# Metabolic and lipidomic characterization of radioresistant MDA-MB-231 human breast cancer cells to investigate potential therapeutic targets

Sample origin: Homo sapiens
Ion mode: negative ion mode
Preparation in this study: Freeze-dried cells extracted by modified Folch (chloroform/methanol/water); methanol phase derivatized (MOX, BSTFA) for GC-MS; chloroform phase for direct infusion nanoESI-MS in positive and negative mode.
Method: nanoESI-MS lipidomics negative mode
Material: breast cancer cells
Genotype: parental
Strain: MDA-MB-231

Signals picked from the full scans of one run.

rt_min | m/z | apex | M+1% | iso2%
1.83 | 775.9 | 1.8e3 | - | -
1.83 | 510.3 | 2.7e3 | - | -
1.83 | 748.2 | 2.1e3 | - | -
1.83 | 762.0 | 2.0e3 | - | -
1.84 | 567.2 | 3.9e3 | - | -
1.84 | 607.4 | 3.4e3 | - | -
1.84 | 818.5 | 3.3e3 | - | -
1.84 | 631.0 | 2.8e3 | - | -
1.84 | 835.8 | 3.6e3 | - | -
1.84 | 600.0 | 3.2e3 | - | -
1.84 | 1042.6 | 2.0e3 | - | -
1.84 | 622.1 | 2.3e3 | - | -
1.84 | 831.4 | 2.3e3 | - | -
1.84 | 776.8 | 2.0e3 | - | -
1.84 | 719.7 | 1.9e3 | 74 | -
1.84 | 561.7 | 4.7e3 | - | -
1.84 | 560.5 | 4.2e3 | - | -
1.84 | 558.1 | 2.7e3 | - | -
1.84 | 776.6 | 2.4e3 | - | -
1.84 | 844.4 | 2.1e3 | - | -
1.84 | 750.7 | 2.1e3 | - | -
1.84 | 774.5 | 2.0e3 | - | -
1.84 | 748.6 | 3.8e3 | - | -
1.84 | 834.4 | 3.1e3 | - | -
1.84 | 812.8 | 1.9e3 | - | -
1.84 | 744.6 | 1.9e3 | - | -
1.84 | 857.6 | 1.8e3 | 72 | -
1.85 | 626.3 | 2.4e3 | - | -
1.85 | 666.2 | 2.3e3 | - | -
1.85 | 791.4 | 2.3e3 | - | -
1.85 | 639.4 | 1.9e3 | - | -
1.85 | 638.0 | 1.9e3 | - | -
1.85 | 611.3 | 4.8e3 | - | -
1.85 | 578.6 | 2.8e3 | - | -
1.85 | 598.1 | 2.6e3 | 56 | -
1.85 | 1068.1 | 2.3e3 | - | -
1.85 | 807.7 | 4.4e3 | - | -
1.85 | 632.1 | 2.8e3 | - | -
1.85 | 790.6 | 2.8e3 | - | -
1.85 | 591.1 | 2.8e3 | - | -
1.85 | 532.9 | 2.7e3 | - | -
1.85 | 722.5 | 2.3e3 | - | -
1.85 | 1014.6 | 2.2e3 | - | -
1.85 | 772.6 | 1.9e3 | - | -
1.85 | 634.0 | 1.8e3 | - | -
1.85 | 567.7 | 3.0e3 | - | -
1.85 | 642.0 | 2.5e3 | - | -
1.85 | 883.6 | 2.2e3 | - | -
1.85 | 1040.6 | 2.1e3 | - | -
1.85 | 1088.6 | 1.9e3 | 56 | -
1.86 | 583.8 | 4.2e3 | - | -
1.86 | 540.1 | 3.2e3 | - | -
1.86 | 861.6 | 3.2e3 | - | -
1.86 | 618.1 | 2.6e3 | - | -
1.86 | 1063.4 | 1.9e3 | - | -
1.86 | 807.3 | 4.6e3 | - | -
1.86 | 552.3 | 3.0e3 | - | -
1.86 | 633.0 | 2.8e3 | - | -
1.86 | 1065.8 | 2.1e3 | 85 | -
1.86 | 509.1 | 5.1e3 | - | -
1.86 | 511.0 | 5.0e3 | - | -
1.86 | 863.6 | 4.9e3 | - | -
1.86 | 718.7 | 3.2e3 | - | -
1.86 | 834.6 | 2.7e3 | - | -
1.86 | 746.7 | 2.6e3 | - | -
1.86 | 591.6 | 2.5e3 | - | -
1.86 | 859.6 | 2.3e3 | - | -
1.86 | 1014.6 | 2.2e3 | - | -
1.86 | 792.6 | 2.0e3 | - | -
1.86 | 888.3 | 2.2e3 | - | -
1.86 | 623.2 | 2.0e3 | - | -
1.86 | 808.5 | 2.9e3 | - | -
1.86 | 616.8 | 2.4e3 | - | -
1.86 | 746.6 | 2.0e3 | - | -
1.86 | 749.6 | 1.9e3 | - | -
1.87 | 835.6 | 4.4e3 | - | -
1.87 | 614.0 | 3.1e3 | - | -
1.87 | 617.1 | 2.8e3 | - | -
1.87 | 719.6 | 2.4e3 | - | -
1.87 | 592.1 | 4.0e3 | - | -
1.87 | 636.1 | 2.0e3 | - | -
1.87 | 859.7 | 1.9e3 | - | -
1.87 | 812.4 | 1.9e3 | - | -
1.87 | 608.1 | 4.8e3 | - | -
1.87 | 612.3 | 3.8e3 | - | -
1.87 | 888.6 | 3.0e3 | - | -
1.87 | 640.2 | 2.7e3 | - | -
1.87 | 539.8 | 2.2e3 | - | -
1.87 | 857.6 | 2.0e3 | - | -
1.87 | 657.3 | 1.8e3 | - | -
1.87 | 587.7 | 4.9e3 | - | -
1.87 | 538.0 | 4.7e3 | - | -
1.87 | 1038.7 | 2.4e3 | - | -
1.87 | 626.5 | 2.0e3 | - | -
1.87 | 835.6 | 4.5e3 | - | -
1.87 | 567.4 | 3.7e3 | - | -
1.87 | 775.6 | 2.9e3 | - | -
1.87 | 861.6 | 2.8e3 | - | -
1.87 | 615.4 | 2.7e3 | - | -
1.87 | 512.2 | 2.5e3 | - | -
1.87 | 836.3 | 2.5e3 | - | -
1.87 | 600.4 | 2.4e3 | - | -
1.87 | 833.4 | 2.4e3 | - | -
1.87 | 634.1 | 2.1e3 | - | -
1.87 | 732.3 | 1.9e3 | 65 | -
1.87 | 644.2 | 1.9e3 | - | -
1.88 | 761.4 | 4.6e3 | - | -
1.88 | 785.2 | 4.6e3 | - | -
1.88 | 538.5 | 3.6e3 | - | -
1.88 | 577.1 | 2.6e3 | - | -
1.88 | 776.6 | 2.4e3 | - | -
1.88 | 831.1 | 2.0e3 | - | -
1.88 | 811.6 | 2.0e3 | - | -
1.88 | 748.7 | 4.0e3 | - | -
1.88 | 819.5 | 3.1e3 | - | -
1.88 | 549.1 | 2.2e3 | - | -
1.88 | 766.5 | 2.2e3 | - | -
1.88 | 784.8 | 2.2e3 | - | -
1.88 | 548.0 | 2.1e3 | - | -
1.88 | 596.3 | 4.9e3 | - | -
1.88 | 590.2 | 4.0e3 | - | -
1.88 | 616.4 | 3.8e3 | - | -
1.88 | 551.5 | 2.3e3 | - | -
1.88 | 886.7 | 4.8e3 | - | -
1.88 | 511.5 | 3.9e3 | - | -
1.89 | 631.0 | 2.5e3 | - | -
1.89 | 748.2 | 2.2e3 | - | -
1.89 | 610.4 | 4.6e3 | - | -
1.89 | 886.6 | 4.2e3 | - | -
1.89 | 758.8 | 2.6e3 | - | -
1.89 | 889.6 | 2.5e3 | - | -
1.89 | 619.0 | 2.0e3 | - | -
1.89 | 614.8 | 2.2e3 | - | -
1.89 | 534.2 | 2.5e3 | - | -
1.89 | 751.5 | 1.8e3 | - | -
1.89 | 790.9 | 1.8e3 | - | -
1.89 | 568.4 | 4.4e3 | 50 | -
1.89 | 591.4 | 2.7e3 | - | -
1.89 | 862.6 | 2.2e3 | - | -
1.89 | 1066.5 | 2.2e3 | - | -
1.89 | 774.5 | 2.1e3 | - | -
1.89 | 1062.7 | 1.9e3 | 98 | -
1.90 | 588.4 | 3.2e3 | - | -
1.90 | 508.5 | 2.4e3 | - | -
1.90 | 580.7 | 2.3e3 | - | -
1.90 | 816.4 | 2.1e3 | - | -
1.90 | 535.9 | 4.6e3 | - | -
1.90 | 774.6 | 2.4e3 | - | -
1.90 | 838.5 | 1.9e3 | - | -
1.90 | 560.4 | 3.8e3 | - | -
1.90 | 613.0 | 3.5e3 | - | -
1.90 | 594.9 | 3.5e3 | - | -
1.90 | 615.1 | 2.5e3 | - | -
1.90 | 512.3 | 2.0e3 | - | -
1.90 | 863.7 | 5.0e3 | - | -
1.90 | 787.6 | 4.5e3 | - | -
1.90 | 596.6 | 3.5e3 | - | -
1.90 | 580.4 | 3.3e3 | - | -
1.90 | 576.1 | 3.1e3 | - | -
1.90 | 622.9 | 2.2e3 | - | -
1.91 | 610.9 | 4.9e3 | - | -
1.91 | 607.4 | 3.3e3 | - | -
1.91 | 510.2 | 2.7e3 | - | -
1.91 | 1066.8 | 2.5e3 | - | -
1.91 | 1014.4 | 2.3e3 | - | -
1.91 | 836.2 | 2.2e3 | - | -
1.91 | 820.4 | 1.9e3 | - | -
1.91 | 791.4 | 2.2e3 | - | -
1.91 | 764.4 | 2.0e3 | - | -
1.91 | 536.4 | 5.0e3 | - | -
1.91 | 886.6 | 4.0e3 | - | -
1.91 | 759.0 | 2.9e3 | - | -
1.91 | 667.3 | 2.0e3 | 59 | -
1.91 | 777.6 | 2.0e3 | - | -
1.91 | 637.0 | 1.9e3 | - | -
1.91 | 568.0 | 5.1e3 | 57 | -
1.91 | 805.5 | 2.9e3 | - | -
1.91 | 617.4 | 2.7e3 | - | -
1.91 | 615.4 | 2.4e3 | - | -
1.91 | 614.8 | 1.9e3 | - | -
1.91 | 511.2 | 4.7e3 | - | -
1.91 | 558.6 | 4.5e3 | - | -
1.91 | 560.0 | 3.4e3 | - | -
1.91 | 616.8 | 2.6e3 | - | -
1.91 | 639.9 | 2.5e3 | - | -
1.91 | 1063.0 | 1.9e3 | - | -
1.92 | 595.5 | 3.7e3 | - | -
1.92 | 549.1 | 2.0e3 | - | -
1.92 | 871.6 | 1.8e3 | 65 | -
1.92 | 863.6 | 5.1e3 | - | -
1.92 | 578.6 | 3.3e3 | - | -
1.92 | 758.1 | 3.2e3 | - | -
1.92 | 757.7 | 2.9e3 | - | -
1.92 | 789.9 | 2.4e3 | - | -
1.92 | 883.7 | 2.4e3 | - | -
1.92 | 804.5 | 2.2e3 | - | -
1.92 | 553.2 | 2.0e3 | - | -
1.92 | 784.3 | 2.8e3 | - | -
1.92 | 557.4 | 2.8e3 | - | -
1.92 | 579.2 | 2.7e3 | - | -
